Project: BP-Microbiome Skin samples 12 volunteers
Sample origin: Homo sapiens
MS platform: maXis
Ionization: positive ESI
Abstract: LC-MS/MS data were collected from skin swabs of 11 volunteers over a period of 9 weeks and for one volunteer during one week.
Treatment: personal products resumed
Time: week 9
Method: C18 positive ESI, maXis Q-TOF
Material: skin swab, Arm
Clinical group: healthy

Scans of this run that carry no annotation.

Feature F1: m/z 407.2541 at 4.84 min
| m/z | intensité |
| :--- | :--- |
| 107.9665 | 0.40 |
| 114.0949 | 0.36 |
| 133.8698 | 0.40 |
| 139.0491 | 1.00 |
| 155.1104 | 0.40 |
| 155.1352 | 0.36 |
| 171.0949 | 0.34 |
| 178.0523 | 0.52 |
| 195.1279 | 0.37 |
| 227.1654 | 0.36 |
| 267.0149 | 0.37 |
| 303.1560 | 0.43 |
| 371.2437 | 0.44 |
| 375.2571 | 0.34 |
| 391.1450 | 0.34 |
| 393.2393 | 0.40 |
| 405.1505 | 0.46 |
| 407.2542 | 0.91 |

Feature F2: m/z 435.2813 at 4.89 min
| m/z | intensité |
| :--- | :--- |
| 111.0682 | 0.39 |
| 125.0944 | 0.34 |
| 139.0503 | 0.63 |
| 171.1054 | 0.42 |
| 235.1473 | 0.33 |
| 278.2731 | 0.34 |
| 279.2289 | 0.32 |
| 289.2259 | 0.39 |
| 321.1473 | 0.34 |
| 334.2600 | 0.33 |
| 360.8571 | 0.33 |
| 385.2271 | 0.30 |
| 399.0954 | 0.37 |
| 399.2423 | 0.31 |
| 415.2603 | 0.32 |
| 433.2304 | 0.38 |
| 433.2578 | 0.40 |
| 435.2813 | 1.00 |

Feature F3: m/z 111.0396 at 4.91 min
| m/z | intensité |
| :--- | :--- |
| 87.0053 | 0.31 |
| 88.0232 | 1.00 |
| 96.0066 | 0.50 |
| 97.0261 | 0.18 |
| 99.0158 | 0.48 |
| 100.0312 | 0.38 |

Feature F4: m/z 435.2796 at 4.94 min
| m/z | intensité |
| :--- | :--- |
| 128.0779 | 0.37 |
| 139.0480 | 0.43 |
| 197.0821 | 0.56 |
| 217.0896 | 0.45 |
| 263.1245 | 0.36 |
| 275.3360 | 0.38 |
| 293.0245 | 0.40 |
| 299.1920 | 0.54 |
| 323.0915 | 0.43 |
| 349.6541 | 0.66 |
| 358.0979 | 0.32 |
| 391.1880 | 0.56 |
| 415.1101 | 0.43 |
| 417.2757 | 0.39 |
| 433.0561 | 0.39 |
| 433.2174 | 0.47 |
| 433.2826 | 0.37 |
| 435.2744 | 1.00 |

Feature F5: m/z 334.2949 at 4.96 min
| m/z | intensité |
| :--- | :--- |
| 87.0461 | 0.28 |
| 97.1064 | 0.29 |
| 149.0620 | 0.25 |
| 151.1134 | 0.25 |
| 162.1505 | 0.28 |
| 167.0703 | 0.28 |
| 176.0684 | 0.20 |
| 214.8869 | 0.23 |
| 250.8469 | 0.27 |
| 251.2392 | 0.20 |
| 263.2472 | 0.22 |
| 280.2587 | 0.42 |
| 300.2729 | 0.24 |
| 304.1399 | 0.21 |
| 318.2894 | 0.24 |
| 328.6791 | 0.21 |
| 330.1584 | 0.42 |
| 334.2910 | 1.00 |

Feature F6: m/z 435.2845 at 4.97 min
| m/z | intensité |
| :--- | :--- |
| 107.0842 | 0.16 |
| 118.0829 | 0.17 |
| 139.0497 | 0.51 |
| 143.1092 | 0.18 |
| 151.0743 | 0.17 |
| 157.0825 | 0.22 |
| 161.1320 | 0.17 |
| 177.1119 | 0.16 |
| 207.1024 | 0.18 |
| 261.9973 | 0.19 |
| 270.8290 | 0.18 |
| 283.1591 | 0.15 |
| 319.1198 | 0.16 |
| 331.9126 | 0.18 |
| 397.2389 | 0.17 |
| 433.2557 | 0.19 |
| 433.2862 | 0.17 |
| 435.2848 | 1.00 |

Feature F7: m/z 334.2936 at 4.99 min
| m/z | intensité |
| :--- | :--- |
| 93.0707 | 0.19 |
| 123.0418 | 0.52 |
| 133.0890 | 0.46 |
| 142.1335 | 0.40 |
| 149.0592 | 1.00 |
| 150.0571 | 0.14 |
| 150.1326 | 0.12 |
| 163.0758 | 0.35 |
| 250.9508 | 0.27 |
| 267.3171 | 0.20 |
| 314.9538 | 0.14 |
| 316.2781 | 0.42 |
| 319.1056 | 0.27 |
| 327.3470 | 0.45 |

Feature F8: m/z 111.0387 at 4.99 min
| m/z | intensité |
| :--- | :--- |
| 79.0202 | 0.16 |
| 87.0034 | 0.62 |
| 88.0262 | 0.63 |
| 91.0243 | 0.53 |
| 96.0086 | 0.67 |
| 97.0280 | 1.00 |
| 106.0356 | 0.62 |

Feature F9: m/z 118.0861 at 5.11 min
| m/z | intensité |
| :--- | :--- |
| 109.9898 | 0.22 |
| 118.0863 | 1.00 |

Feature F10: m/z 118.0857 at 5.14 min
| m/z | intensité |
| :--- | :--- |
| 100.0271 | 0.31 |
| 118.0892 | 1.00 |

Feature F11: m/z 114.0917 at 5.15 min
| m/z | intensité |
| :--- | :--- |
| 97.4592 | 0.15 |
| 114.0929 | 1.00 |

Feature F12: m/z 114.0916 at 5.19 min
| m/z | intensité |
| :--- | :--- |
| 79.0519 | 0.15 |
| 114.0915 | 1.00 |

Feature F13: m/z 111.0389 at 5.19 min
| m/z | intensité |
| :--- | :--- |
| 88.0206 | 1.00 |
| 91.0261 | 0.80 |
| 96.0026 | 0.41 |
| 99.0177 | 0.95 |
| 100.1305 | 0.71 |
| 108.0201 | 0.80 |

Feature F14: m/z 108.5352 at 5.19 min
| m/z | intensité |
| :--- | :--- |
| 87.0052 | 1.00 |
| 88.0187 | 0.71 |
| 89.1150 | 0.23 |
| 89.9614 | 0.64 |
| 103.8808 | 0.34 |

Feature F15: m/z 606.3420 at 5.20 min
| m/z | intensité |
| :--- | :--- |
| 99.0454 | 0.41 |
| 123.0373 | 0.50 |
| 133.1072 | 0.40 |
| 151.0350 | 0.42 |
| 158.0855 | 0.47 |
| 168.1021 | 0.37 |
| 175.0936 | 0.36 |
| 184.0381 | 0.36 |
| 199.1212 | 0.36 |
| 219.0946 | 0.42 |
| 227.1264 | 0.64 |
| 234.1421 | 0.38 |
| 401.2188 | 1.00 |
| 409.7888 | 0.37 |
| 415.1908 | 0.49 |
| 438.2839 | 0.47 |
| 538.3308 | 0.42 |
| 571.3206 | 0.59 |

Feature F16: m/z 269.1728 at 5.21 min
| m/z | intensité |
| :--- | :--- |
| 78.1092 | 0.93 |
| 109.1034 | 1.00 |
| 173.1264 | 0.42 |
| 181.0301 | 0.81 |
| 189.9724 | 0.53 |
| 248.2372 | 0.98 |
| 250.9979 | 0.56 |
| 251.1680 | 0.95 |
| 253.1662 | 0.98 |
| 253.7644 | 0.42 |
| 260.1470 | 0.91 |
| 267.2455 | 0.86 |

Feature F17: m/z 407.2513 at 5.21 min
| m/z | intensité |
| :--- | :--- |
| 111.9687 | 0.28 |
| 121.0374 | 0.37 |
| 126.9846 | 0.30 |
| 151.0986 | 0.30 |
| 203.0598 | 0.26 |
| 223.0939 | 0.25 |
| 252.2056 | 0.26 |
| 253.1504 | 0.29 |
| 334.2234 | 0.26 |
| 371.2205 | 0.25 |
| 378.7887 | 0.26 |
| 389.2436 | 0.72 |
| 390.2428 | 0.24 |
| 390.2803 | 0.26 |
| 391.2942 | 0.24 |
| 405.2203 | 0.30 |
| 405.2743 | 0.24 |
| 407.2547 | 1.00 |

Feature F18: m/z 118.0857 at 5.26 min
| m/z | intensité |
| :--- | :--- |
| 84.0874 | 0.17 |
| 118.0869 | 1.00 |

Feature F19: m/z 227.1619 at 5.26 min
| m/z | intensité |
| :--- | :--- |
| 90.9793 | 0.70 |
| 95.0836 | 0.71 |
| 109.0971 | 0.60 |
| 111.0786 | 0.28 |
| 126.1370 | 0.78 |
| 149.0578 | 0.46 |
| 166.0721 | 0.25 |
| 177.1091 | 0.54 |
| 186.0988 | 0.71 |
| 191.1138 | 0.33 |
| 191.1825 | 1.00 |
| 209.9411 | 0.61 |

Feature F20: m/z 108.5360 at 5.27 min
| m/z | intensité |
| :--- | :--- |
| 96.0085 | 0.41 |
| 98.5123 | 1.00 |
| 103.6014 | 0.43 |

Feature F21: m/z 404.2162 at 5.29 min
| m/z | intensité |
| :--- | :--- |
| 82.9465 | 0.41 |
| 88.9968 | 0.57 |
| 105.0735 | 0.37 |
| 109.0244 | 0.33 |
| 175.0147 | 0.46 |
| 257.1066 | 0.53 |
| 261.0743 | 0.33 |
| 283.9185 | 0.38 |
| 331.1290 | 1.00 |
| 332.1281 | 0.35 |
| 337.1989 | 0.34 |
| 349.1671 | 0.32 |
| 359.2610 | 0.48 |
| 368.3265 | 0.35 |
| 369.2542 | 0.41 |
| 387.1831 | 0.66 |
| 387.1920 | 0.58 |
| 387.2044 | 0.72 |

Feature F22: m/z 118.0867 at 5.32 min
| m/z | intensité |
| :--- | :--- |
| 117.9791 | 0.18 |
| 118.0865 | 1.00 |
| 118.1109 | 0.17 |
| 118.1541 | 0.09 |

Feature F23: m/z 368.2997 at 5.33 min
| m/z | intensité |
| :--- | :--- |
| 89.0571 | 0.16 |
| 133.0614 | 0.16 |
| 133.0866 | 0.18 |
| 159.9908 | 0.14 |
| 201.0056 | 0.14 |
| 214.9217 | 0.12 |
| 220.9405 | 0.14 |
| 267.0439 | 0.13 |
| 268.2652 | 1.00 |
| 268.7489 | 0.11 |
| 275.1941 | 0.18 |
| 295.1995 | 0.16 |
| 308.1884 | 0.14 |
| 324.1571 | 0.13 |
| 333.2283 | 0.15 |
| 348.2763 | 0.13 |
| 349.3418 | 0.17 |
| 351.2690 | 0.13 |

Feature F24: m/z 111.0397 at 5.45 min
| m/z | intensité |
| :--- | :--- |
| 90.5167 | 0.42 |
| 97.0280 | 0.69 |
| 98.5101 | 1.00 |
| 108.5164 | 0.54 |
| 108.5353 | 0.53 |
| 109.5129 | 0.70 |

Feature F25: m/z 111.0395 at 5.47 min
| m/z | intensité |
| :--- | :--- |
| 87.0035 | 1.00 |
| 88.0226 | 0.81 |
| 94.0399 | 0.64 |
| 103.0318 | 0.82 |
| 109.0184 | 0.70 |
| 111.0378 | 0.77 |

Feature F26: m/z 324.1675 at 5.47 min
| m/z | intensité |
| :--- | :--- |
| 133.0639 | 0.49 |
| 134.0748 | 0.51 |
| 139.0764 | 0.41 |
| 143.0832 | 0.52 |
| 146.0733 | 0.52 |
| 153.1314 | 0.41 |
| 160.0891 | 0.51 |
| 161.0598 | 0.43 |
| 167.0807 | 0.45 |
| 176.0906 | 0.45 |
| 177.0935 | 0.41 |
| 209.0956 | 0.47 |
| 215.1145 | 0.55 |
| 233.1884 | 0.48 |
| 235.0713 | 0.42 |
| 238.0523 | 0.61 |
| 291.2004 | 0.48 |
| 324.1705 | 1.00 |

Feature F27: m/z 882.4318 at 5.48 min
| m/z | intensité |
| :--- | :--- |
| 171.1003 | 0.42 |
| 217.1065 | 1.00 |
| 242.8797 | 0.52 |
| 295.1556 | 0.38 |
| 321.1974 | 0.53 |
| 340.8893 | 0.46 |
| 363.2071 | 0.40 |
| 517.1744 | 0.44 |
| 542.1432 | 0.39 |
| 580.3744 | 0.41 |
| 663.6754 | 0.38 |
| 763.3091 | 0.38 |
| 768.3593 | 0.38 |
| 770.6147 | 0.44 |
| 861.6896 | 0.39 |
| 865.3987 | 0.50 |
| 865.4471 | 0.55 |
| 866.4171 | 0.52 |

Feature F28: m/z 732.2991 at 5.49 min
| m/z | intensité |
| :--- | :--- |
| 99.0990 | 0.54 |
| 157.0925 | 0.52 |
| 168.1512 | 0.54 |
| 177.0531 | 1.00 |
| 219.0654 | 0.43 |
| 228.1283 | 0.44 |
| 237.0777 | 0.46 |
| 239.0992 | 0.46 |
| 240.7959 | 0.48 |
| 242.9167 | 0.43 |
| 250.1611 | 0.45 |
| 335.2274 | 0.45 |
| 425.2649 | 0.47 |
| 443.2970 | 0.43 |
| 458.0927 | 0.43 |
| 485.1364 | 0.46 |
| 555.0399 | 0.44 |
| 571.6240 | 0.49 |

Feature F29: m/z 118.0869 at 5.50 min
| m/z | intensité |
| :--- | :--- |
| 84.1440 | 0.24 |
| 118.0863 | 1.00 |

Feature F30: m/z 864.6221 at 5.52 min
| m/z | intensité |
| :--- | :--- |
| 83.9981 | 0.61 |
| 92.0627 | 0.50 |
| 110.0356 | 0.62 |
| 131.0716 | 0.50 |
| 146.0899 | 0.64 |
| 179.1095 | 0.49 |
| 206.0565 | 0.61 |
| 221.1445 | 0.75 |
| 324.1035 | 0.56 |
| 333.1775 | 0.51 |
| 344.3181 | 0.91 |
| 395.2996 | 0.60 |
| 430.8167 | 0.50 |
| 535.9438 | 0.54 |
| 589.1319 | 0.56 |
| 847.6127 | 1.00 |
| 861.4839 | 0.65 |
| 864.6227 | 0.89 |

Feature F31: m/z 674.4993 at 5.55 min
| m/z | intensité |
| :--- | :--- |
| 89.0606 | 0.58 |
| 105.0348 | 0.54 |
| 179.1014 | 0.56 |
| 188.1055 | 0.68 |
| 193.0893 | 0.65 |
| 206.0550 | 0.54 |
| 233.1788 | 0.57 |
| 265.1759 | 0.71 |
| 291.2235 | 0.63 |
| 295.2335 | 0.66 |
| 299.8317 | 0.68 |
| 331.1554 | 1.00 |
| 364.9389 | 0.63 |
| 369.1664 | 0.59 |
| 395.2242 | 0.56 |
| 464.5606 | 0.62 |
| 609.1981 | 0.68 |
| 674.4908 | 0.85 |

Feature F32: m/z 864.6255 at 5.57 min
| m/z | intensité |
| :--- | :--- |
| 89.0587 | 0.34 |
| 131.0784 | 0.43 |
| 175.0910 | 0.30 |
| 175.1304 | 0.33 |
| 190.1175 | 0.33 |
| 193.0451 | 0.30 |
| 206.0654 | 0.44 |
| 223.1057 | 0.34 |
| 265.1630 | 0.33 |
| 275.2072 | 0.30 |
| 289.0632 | 0.33 |
| 302.1701 | 0.33 |
| 347.0493 | 0.33 |
| 377.0263 | 0.30 |
| 603.9302 | 0.33 |
| 861.4638 | 0.38 |
| 861.6353 | 0.31 |
| 864.6233 | 1.00 |

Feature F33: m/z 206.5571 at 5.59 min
| m/z | intensité |
| :--- | :--- |
| 105.0338 | 1.00 |
| 160.9826 | 0.20 |
| 165.0796 | 0.09 |
| 195.0483 | 0.60 |
| 197.0122 | 0.27 |
| 197.1601 | 0.06 |
| 204.0527 | 0.31 |
| 204.9365 | 0.20 |

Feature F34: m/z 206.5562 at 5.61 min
| m/z | intensité |
| :--- | :--- |
| 105.0354 | 1.00 |
| 107.9499 | 0.26 |
| 125.9585 | 0.29 |
| 160.9881 | 0.46 |
| 178.9951 | 0.36 |
| 195.0501 | 0.93 |
| 201.0028 | 0.40 |

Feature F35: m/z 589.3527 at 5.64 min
| m/z | intensité |
| :--- | :--- |
| 120.9528 | 0.18 |
| 161.0235 | 0.19 |
| 177.1054 | 0.19 |
| 190.9497 | 0.17 |
| 193.1254 | 0.17 |
| 225.1475 | 0.18 |
| 277.1665 | 0.23 |
| 284.1902 | 0.32 |
| 287.2143 | 0.21 |
| 289.1438 | 1.00 |
| 307.1612 | 0.20 |
| 310.0654 | 0.17 |
| 338.1104 | 0.18 |
| 341.1361 | 0.24 |
| 399.2342 | 0.17 |
| 415.2600 | 0.17 |
| 571.4289 | 0.18 |
| 587.4012 | 0.22 |

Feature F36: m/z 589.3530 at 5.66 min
| m/z | intensité |
| :--- | :--- |
| 125.0988 | 0.39 |
| 227.1202 | 0.37 |
| 233.0697 | 0.37 |
| 238.8900 | 0.41 |
| 259.1572 | 0.56 |
| 289.1437 | 1.00 |
| 291.1364 | 0.55 |
| 299.1733 | 0.41 |
| 306.1726 | 0.38 |
| 311.1190 | 0.41 |
| 341.2266 | 0.41 |
| 401.2425 | 0.47 |
| 435.2845 | 0.46 |
| 479.9614 | 0.37 |
| 489.0144 | 0.43 |
| 541.0135 | 0.43 |
| 553.3220 | 0.35 |
| 587.3452 | 0.36 |

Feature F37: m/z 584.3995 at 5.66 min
| m/z | intensité |
| :--- | :--- |
| 110.0377 | 0.55 |
| 124.0803 | 0.48 |
| 133.0866 | 0.40 |
| 150.0619 | 0.47 |
| 161.1218 | 0.49 |
| 171.0974 | 0.40 |
| 181.1238 | 0.45 |
| 191.1221 | 0.45 |
| 193.0507 | 0.47 |
| 201.9453 | 0.45 |
| 284.1883 | 1.00 |
| 285.1561 | 0.47 |
| 311.1249 | 0.40 |
| 506.3358 | 0.39 |
| 523.2537 | 0.45 |
| 531.6176 | 0.42 |
| 581.3126 | 0.40 |
| 581.3542 | 0.41 |

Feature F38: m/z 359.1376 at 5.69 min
| m/z | intensité |
| :--- | :--- |
| 154.9272 | 0.49 |
| 163.0762 | 1.00 |
| 164.0788 | 0.47 |
| 169.0907 | 0.43 |
| 179.1041 | 0.31 |
| 191.0259 | 0.43 |
| 225.1474 | 0.47 |
| 246.1151 | 0.38 |
| 305.1111 | 0.47 |
| 316.0093 | 0.58 |
| 323.2594 | 0.37 |
| 325.1999 | 0.42 |
| 325.2390 | 0.54 |
| 340.1478 | 0.47 |
| 340.7713 | 0.58 |
| 341.1260 | 0.51 |
| 341.1365 | 0.32 |
| 341.1714 | 0.41 |

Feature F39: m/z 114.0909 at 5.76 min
| m/z | intensité |
| :--- | :--- |
| 95.0312 | 0.09 |
| 114.0917 | 1.00 |

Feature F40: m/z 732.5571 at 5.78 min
| m/z | intensité |
| :--- | :--- |
| 89.0606 | 1.00 |
| 117.0902 | 0.53 |
| 146.0923 | 0.48 |
| 177.1107 | 0.66 |
| 184.0462 | 0.58 |
| 213.1505 | 0.49 |
| 240.0497 | 0.44 |
| 261.1290 | 0.46 |
| 302.0872 | 0.44 |
| 307.2677 | 0.48 |
| 314.0721 | 0.51 |
| 335.2234 | 0.57 |
| 359.0690 | 0.48 |
| 438.0718 | 0.60 |
| 440.1796 | 0.43 |
| 479.2341 | 0.44 |
| 563.4023 | 0.43 |
| 713.4988 | 0.48 |

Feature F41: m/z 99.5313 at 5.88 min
| m/z | intensité |
| :--- | :--- |
| 79.0184 | 0.94 |
| 88.0217 | 1.00 |
| 97.0260 | 0.62 |

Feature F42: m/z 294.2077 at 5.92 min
| m/z | intensité |
| :--- | :--- |
| 90.9731 | 0.55 |
| 101.1077 | 0.82 |
| 137.0627 | 0.72 |
| 163.1189 | 0.91 |
| 163.1443 | 0.68 |
| 165.0771 | 0.62 |
| 167.0676 | 1.00 |
| 175.1463 | 0.91 |
| 210.9419 | 0.63 |
| 221.1297 | 0.60 |
| 237.2736 | 0.97 |
| 243.2171 | 0.65 |
| 251.2090 | 0.77 |
| 275.1645 | 0.91 |
| 276.2207 | 0.74 |
| 277.9646 | 0.57 |
| 278.1800 | 1.00 |
| 283.7011 | 0.78 |

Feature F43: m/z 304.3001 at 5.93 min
| m/z | intensité |
| :--- | :--- |
| 91.0527 | 0.73 |
| 92.0589 | 0.38 |
| 109.1034 | 0.85 |
| 111.1205 | 0.68 |
| 113.0589 | 0.58 |
| 114.0630 | 0.67 |
| 177.1594 | 0.43 |
| 187.1498 | 0.80 |
| 190.0929 | 0.35 |
| 200.8844 | 0.60 |
| 204.1490 | 0.69 |
| 204.8455 | 1.00 |
| 215.0179 | 0.36 |
| 231.1344 | 0.62 |
| 263.9732 | 0.57 |
| 269.1760 | 0.67 |
| 279.3051 | 0.56 |
| 285.8346 | 0.31 |

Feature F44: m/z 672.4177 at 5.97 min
| m/z | intensité |
| :--- | :--- |
| 88.0224 | 0.58 |
| 95.0525 | 0.42 |
| 155.1102 | 0.55 |
| 180.0924 | 0.50 |
| 206.0620 | 0.52 |
| 294.9466 | 0.44 |
| 313.2717 | 0.54 |
| 331.0001 | 0.43 |
| 331.2823 | 1.00 |
| 332.9415 | 0.46 |
| 348.8699 | 0.45 |
| 357.1540 | 0.43 |
| 429.2458 | 0.51 |
| 433.2378 | 0.43 |
| 493.2786 | 0.49 |
| 579.0090 | 0.47 |
| 637.3586 | 0.82 |
| 644.7344 | 0.45 |

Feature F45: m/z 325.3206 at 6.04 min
| m/z | intensité |
| :--- | :--- |
| 187.0303 | 0.15 |
| 188.1575 | 0.12 |
| 191.1442 | 0.18 |
| 233.0458 | 0.19 |
| 275.2371 | 0.08 |
| 281.2922 | 0.12 |
| 296.8243 | 0.05 |
| 301.7421 | 0.05 |
| 306.2374 | 0.13 |
| 307.2650 | 0.14 |
| 309.1980 | 0.23 |
| 309.2225 | 0.14 |
| 325.3204 | 1.00 |

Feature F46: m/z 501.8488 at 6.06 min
| m/z | intensité |
| :--- | :--- |
| 81.0332 | 0.40 |
| 97.0673 | 0.39 |
| 117.0927 | 1.00 |
| 119.0960 | 0.42 |
| 173.1159 | 0.38 |
| 174.1219 | 0.72 |
| 175.1411 | 0.38 |
| 183.1306 | 0.38 |
| 185.1078 | 0.47 |
| 203.1223 | 0.39 |
| 214.1357 | 0.40 |
| 215.1405 | 0.41 |
| 252.1679 | 0.53 |
| 329.1911 | 0.51 |
| 387.2272 | 0.42 |
| 424.3020 | 0.40 |
| 481.3607 | 0.44 |
| 483.3490 | 0.46 |

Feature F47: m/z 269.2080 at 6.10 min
| m/z | intensité |
| :--- | :--- |
| 93.0687 | 0.98 |
| 107.0842 | 0.95 |
| 111.1163 | 0.97 |
| 132.9857 | 0.58 |
| 137.1278 | 0.55 |
| 139.0785 | 0.94 |
| 141.1303 | 0.76 |
| 151.1402 | 1.00 |
| 156.1470 | 0.92 |
| 193.1502 | 0.77 |
| 205.1956 | 0.81 |
| 211.1614 | 0.79 |
| 223.2054 | 0.79 |

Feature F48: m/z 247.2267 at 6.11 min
| m/z | intensité |
| :--- | :--- |
| 89.0587 | 0.35 |
| 107.0698 | 0.95 |
| 123.1123 | 0.62 |
| 134.9414 | 0.88 |
| 141.1586 | 0.83 |
| 169.1218 | 0.73 |
| 193.1184 | 0.75 |
| 193.1916 | 0.45 |
| 231.0891 | 0.62 |
| 243.0064 | 1.00 |

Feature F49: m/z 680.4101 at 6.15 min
| m/z | intensité |
| :--- | :--- |
| 114.1034 | 0.09 |
| 185.1267 | 0.09 |
| 217.1454 | 0.09 |
| 221.1150 | 0.08 |
| 223.1297 | 0.08 |
| 287.2581 | 0.08 |
| 336.8563 | 0.08 |
| 338.2700 | 0.09 |
| 339.2734 | 0.12 |
| 340.1370 | 0.09 |
| 365.1366 | 1.00 |
| 366.1364 | 0.33 |
| 367.1393 | 0.11 |
| 406.0193 | 0.08 |
| 409.2542 | 0.10 |
| 422.8127 | 0.08 |
| 537.2889 | 0.08 |
| 676.8292 | 0.07 |

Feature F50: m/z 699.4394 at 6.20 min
| m/z | intensité |
| :--- | :--- |
| 113.0927 | 0.23 |
| 121.0674 | 0.20 |
| 171.1053 | 0.22 |
| 219.1212 | 0.21 |
| 221.1389 | 0.25 |
| 354.2375 | 0.20 |
| 391.2589 | 0.26 |
| 399.1767 | 0.34 |
| 424.8548 | 0.29 |
| 537.3071 | 0.25 |
| 601.1688 | 0.24 |
| 645.4420 | 0.20 |
| 651.1564 | 0.20 |
| 665.4785 | 0.20 |
| 681.3618 | 0.23 |
| 684.4840 | 0.21 |
| 697.3938 | 0.25 |
| 699.4422 | 1.00 |

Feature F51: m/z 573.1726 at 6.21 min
| m/z | intensité |
| :--- | :--- |
| 121.0675 | 0.15 |
| 191.1058 | 0.13 |
| 200.1161 | 0.13 |
| 215.1522 | 0.13 |
| 233.1063 | 0.12 |
| 245.1494 | 0.15 |
| 280.1165 | 0.14 |
| 291.1934 | 0.19 |
| 309.1631 | 0.13 |
| 353.2693 | 0.15 |
| 367.1643 | 0.13 |
| 371.1480 | 0.14 |
| 540.3760 | 0.14 |
| 555.3209 | 0.14 |
| 564.3328 | 0.17 |
| 570.4269 | 0.15 |
| 571.3768 | 0.14 |
| 573.1764 | 1.00 |

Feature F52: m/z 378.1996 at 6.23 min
| m/z | intensité |
| :--- | :--- |
| 173.0925 | 0.19 |
| 186.9950 | 0.27 |
| 192.0413 | 0.42 |
| 232.0724 | 0.23 |
| 242.2077 | 0.17 |
| 266.2521 | 0.33 |
| 267.2554 | 0.24 |
| 295.2236 | 0.23 |
| 297.2397 | 0.75 |
| 298.2519 | 1.00 |
| 298.3332 | 0.31 |
| 299.2421 | 0.22 |
| 313.1888 | 0.22 |
| 336.1052 | 0.30 |
| 348.8890 | 0.18 |
| 354.0431 | 0.22 |
| 360.3625 | 0.26 |
| 369.1974 | 0.24 |

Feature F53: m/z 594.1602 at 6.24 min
| m/z | intensité |
| :--- | :--- |
| 111.0640 | 0.09 |
| 143.1044 | 0.08 |
| 149.0209 | 0.07 |
| 193.0485 | 0.20 |
| 233.1517 | 0.07 |
| 242.1024 | 0.09 |
| 249.1903 | 0.07 |
| 251.1145 | 0.08 |
| 265.1503 | 0.07 |
| 275.0260 | 0.07 |
| 293.2004 | 0.07 |
| 357.2295 | 0.06 |
| 385.0918 | 0.16 |
| 405.2264 | 0.07 |
| 577.1313 | 1.00 |
| 578.1361 | 0.36 |
| 578.2683 | 0.07 |
| 594.1591 | 0.17 |

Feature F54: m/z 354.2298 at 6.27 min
| m/z | intensité |
| :--- | :--- |
| 86.1027 | 0.50 |
| 93.0841 | 0.45 |
| 107.0746 | 1.00 |
| 125.0277 | 0.35 |
| 126.0902 | 0.48 |
| 155.1054 | 0.45 |
| 191.1414 | 0.34 |
| 248.2279 | 0.33 |
| 253.0461 | 0.44 |
| 279.2321 | 0.39 |
| 319.2262 | 0.29 |
| 320.2357 | 0.35 |
| 328.3871 | 0.45 |
| 337.1992 | 0.49 |
| 337.2686 | 0.34 |
| 338.2331 | 0.51 |
| 339.2099 | 0.32 |
| 339.7410 | 0.31 |

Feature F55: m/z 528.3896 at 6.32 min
| m/z | intensité |
| :--- | :--- |
| 81.0332 | 0.31 |
| 117.0898 | 0.80 |
| 143.1082 | 0.39 |
| 173.1191 | 0.48 |
| 183.1304 | 0.42 |
| 185.1211 | 0.32 |
| 194.1155 | 0.31 |
| 241.1721 | 1.00 |
| 267.1804 | 0.34 |
| 270.1945 | 0.85 |
| 299.7036 | 0.31 |
| 301.1964 | 0.33 |
| 323.2343 | 0.32 |
| 331.2131 | 0.35 |
| 386.2847 | 0.34 |
| 389.2533 | 0.78 |
| 416.2488 | 0.33 |
| 453.3223 | 0.37 |

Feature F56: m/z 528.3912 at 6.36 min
| m/z | intensité |
| :--- | :--- |
| 75.0460 | 0.58 |
| 117.0901 | 0.67 |
| 123.0749 | 0.52 |
| 145.1065 | 0.50 |
| 157.1023 | 0.64 |
| 186.1206 | 0.53 |
| 214.1368 | 1.00 |
| 229.1592 | 0.44 |
| 241.1715 | 0.50 |
| 243.1549 | 0.44 |
| 278.7108 | 0.45 |
| 279.2089 | 0.56 |
| 336.0248 | 0.60 |
| 357.7557 | 0.47 |
| 358.2522 | 0.53 |
| 368.2391 | 0.52 |
| 389.2473 | 0.58 |
| 445.2813 | 0.61 |

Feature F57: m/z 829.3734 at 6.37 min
| m/z | intensité |
| :--- | :--- |
| 233.1851 | 0.12 |
| 304.3131 | 0.11 |
| 335.9192 | 0.13 |
| 384.6730 | 0.12 |
| 385.2916 | 0.20 |
| 386.2966 | 0.11 |
| 388.3192 | 0.12 |
| 389.1855 | 0.12 |
| 389.2757 | 0.12 |
| 407.1936 | 0.13 |
| 465.2452 | 0.11 |
| 481.2075 | 0.12 |
| 487.2325 | 1.00 |
| 488.2300 | 0.27 |
| 489.2289 | 0.11 |
| 531.2632 | 0.12 |
| 543.3651 | 0.15 |
| 809.0650 | 0.20 |

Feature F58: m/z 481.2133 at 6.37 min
| m/z | intensité |
| :--- | :--- |
| 109.1034 | 0.24 |
| 140.0649 | 0.25 |
| 181.0837 | 0.25 |
| 191.1414 | 0.24 |
| 221.1416 | 0.28 |
| 241.1457 | 0.26 |
| 243.1658 | 0.26 |
| 251.1555 | 0.28 |
| 286.8169 | 0.33 |
| 288.1907 | 0.34 |
| 331.1704 | 0.23 |
| 386.2993 | 0.34 |
| 401.2584 | 0.74 |
| 437.1738 | 0.24 |
| 465.2508 | 0.25 |
| 466.3881 | 0.24 |
| 479.3246 | 0.37 |
| 481.2162 | 1.00 |

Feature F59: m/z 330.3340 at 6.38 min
| m/z | intensité |
| :--- | :--- |
| 75.0271 | 0.18 |
| 105.0350 | 0.21 |
| 149.0623 | 1.00 |
| 187.1472 | 0.17 |
| 212.2288 | 0.17 |
| 259.2021 | 0.24 |
| 263.2408 | 0.22 |
| 267.1904 | 0.14 |
| 277.2195 | 0.15 |
| 281.1855 | 0.20 |
| 282.3167 | 0.16 |
| 293.1999 | 0.14 |
| 298.3023 | 0.18 |
| 304.0601 | 0.30 |
| 312.2572 | 0.19 |
| 312.3312 | 0.35 |
| 328.2144 | 0.24 |
| 330.3326 | 0.81 |

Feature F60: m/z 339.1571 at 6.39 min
| m/z | intensité |
| :--- | :--- |
| 142.9418 | 1.00 |
| 282.2840 | 0.44 |
| 293.1982 | 0.32 |
| 295.3124 | 0.40 |
| 296.1876 | 0.44 |
| 301.9424 | 0.38 |
| 303.1803 | 0.50 |
| 330.6968 | 0.55 |
| 334.7762 | 0.19 |
| 336.8490 | 0.43 |
| 337.1068 | 0.67 |
| 339.1586 | 0.61 |
